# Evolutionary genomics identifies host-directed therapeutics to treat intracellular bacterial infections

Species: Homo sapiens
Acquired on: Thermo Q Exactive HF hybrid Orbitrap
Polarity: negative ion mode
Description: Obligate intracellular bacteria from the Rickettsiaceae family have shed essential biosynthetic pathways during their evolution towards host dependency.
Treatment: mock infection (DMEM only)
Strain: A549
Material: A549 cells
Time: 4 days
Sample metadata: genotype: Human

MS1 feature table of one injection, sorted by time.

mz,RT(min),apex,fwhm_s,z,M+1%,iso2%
78.959,10.80,2.7e5,3,-,-,-
91.020,10.80,1.9e5,2,-,-,-
361.433,10.80,2.6e5,27,1,10,-
581.879,10.82,2.0e5,12,1,17,-
146.939,10.82,1.1e6,20,-,-,-
126.905,10.82,9.1e5,2,-,-,-
604.906,10.82,3.7e5,21,1,18,-
558.900,10.82,1.7e5,14,-,-,-
290.436,10.83,3.1e5,12,1,6,-
576.911,10.83,2.3e5,20,1,17,-
369.430,10.85,1.0e5,17,-,-,-
389.902,10.86,1.1e6,7,1,8,-
184.986,10.86,7.8e5,42,1,4,-
390.404,10.86,2.6e5,7,2,37,-
388.904,10.86,1.5e5,7,-,-,-
301.949,10.86,1.0e5,16,-,-,-
126.905,10.86,8.5e5,3,-,-,-
87.009,10.86,3.8e5,21,-,-,-
426.022,10.86,2.6e5,38,1,14,-
535.873,10.86,1.2e5,12,-,-,-
78.959,10.86,2.8e5,7,-,-,-
90.987,10.86,2.0e5,2,-,-,-
102.949,10.88,2.0e5,22,-,-,-
61.988,10.89,5.9e5,5,-,-,-
501.937,10.89,1.1e5,21,-,-,-
237.897,10.90,1.3e5,26,-,-,-
240.914,10.91,5.1e5,15,-,-,-
389.410,10.91,1.9e5,9,-,-,-
528.841,10.92,1.3e5,16,1,17,-
90.987,10.94,1.8e5,1,-,-,-
524.940,10.94,1.2e5,50,-,-,-
126.905,10.94,8.9e5,6,-,-,-
409.413,10.94,2.7e5,9,2,27,-
91.020,10.95,1.8e5,2,-,-,-
91.019,10.96,1.9e5,1,-,-,-
90.987,10.97,1.4e5,2,-,-,-
126.905,11.00,9.0e5,3,-,-,-
78.959,11.01,2.9e5,4,-,-,-
478.934,11.01,1.3e5,23,-,-,-
90.987,11.04,1.5e5,1,-,-,-
61.988,11.05,6.0e5,1,-,-,-
126.905,11.06,8.5e5,2,-,-,-
78.959,11.06,2.5e5,2,-,-,-
91.020,11.07,2.0e5,1,-,-,-
87.009,11.09,3.7e5,4,-,-,-
61.988,11.10,7.3e5,3,-,-,-
91.019,11.13,1.9e5,2,-,-,-
90.987,11.13,1.6e5,1,-,-,-
61.988,11.13,7.6e5,4,-,-,-
91.019,11.15,1.4e5,1,-,-,-
90.988,11.16,2.1e5,5,-,-,-
61.988,11.18,6.9e5,1,-,-,-
78.959,11.19,2.3e5,1,-,-,-
61.988,11.25,8.3e5,2,-,-,-
126.905,11.26,9.1e5,3,-,-,-
91.020,11.26,2.2e5,4,-,-,-
61.988,11.27,8.4e5,1,-,-,-
87.009,11.29,4.6e5,14,-,-,-
61.988,11.31,8.8e5,2,-,-,-
78.959,11.31,2.5e5,3,-,-,-
146.939,11.32,9.7e5,9,-,-,-
61.988,11.34,8.1e5,2,-,-,-
91.019,11.35,2.2e5,3,-,-,-
61.988,11.36,9.6e5,2,-,-,-
87.009,11.36,4.3e5,3,-,-,-
78.959,11.36,2.7e5,3,-,-,-
126.905,11.39,9.8e5,7,-,-,-
78.959,11.40,2.5e5,3,-,-,-
61.988,11.41,8.3e5,1,-,-,-
126.905,11.43,9.3e5,2,-,-,-
61.988,11.43,8.9e5,1,-,-,-
102.949,11.43,1.9e5,24,-,-,-
78.959,11.47,2.6e5,5,-,-,-
61.988,11.50,9.6e5,2,-,-,-
87.009,11.50,4.4e5,10,-,-,-
91.019,11.50,2.0e5,5,-,-,-
68.996,11.51,1.6e5,49,-,-,-
78.959,11.51,2.5e5,3,-,-,-
61.988,11.53,1.0e6,2,-,-,-
126.905,11.53,1.0e6,5,-,-,-
78.959,11.55,2.5e5,6,-,-,-
61.988,11.55,9.4e5,2,-,-,-
87.009,11.55,4.4e5,2,-,-,-
90.987,11.55,1.9e5,1,-,-,-
90.988,11.57,1.6e5,2,-,-,-
126.905,11.58,9.6e5,4,-,-,-
61.988,11.58,9.5e5,1,-,-,-
61.988,11.60,9.5e5,3,-,-,-
61.988,11.63,9.5e5,2,-,-,-
126.905,11.64,1.1e6,2,-,-,-
87.009,11.64,4.9e5,13,-,-,-
90.988,11.66,1.7e5,1,-,-,-
78.959,11.67,2.3e5,4,-,-,-
126.905,11.71,1.0e6,5,-,-,-
61.988,11.71,9.9e5,4,-,-,-
146.939,11.71,9.7e5,21,-,-,-
152.978,11.71,4.3e5,30,1,4,-
102.949,11.71,1.8e5,15,-,-,-
61.988,11.76,8.6e5,1,-,-,-
126.905,11.77,9.7e5,3,-,-,-
78.959,11.77,2.3e5,1,-,-,-
61.988,11.78,8.0e5,1,-,-,-
61.988,11.80,8.4e5,1,-,-,-
78.959,11.80,2.4e5,4,-,-,-
61.988,11.83,9.5e5,2,-,-,-
61.988,11.86,9.8e5,1,-,-,-
87.009,11.86,4.8e5,11,-,-,-
78.959,11.86,2.2e5,5,-,-,-
126.905,11.89,9.9e5,3,-,-,-
61.988,11.92,1.0e6,4,-,-,-
91.019,11.92,2.4e5,5,-,-,-
78.959,11.94,2.3e5,1,-,-,-
91.020,11.94,1.7e5,1,-,-,-
61.988,11.94,9.3e5,1,-,-,-
90.988,11.95,2.2e5,2,-,-,-
91.019,11.95,1.4e5,2,-,-,-
61.988,11.95,9.1e5,1,-,-,-
126.905,11.96,1.0e6,2,-,-,-
126.905,11.98,9.7e5,1,-,-,-
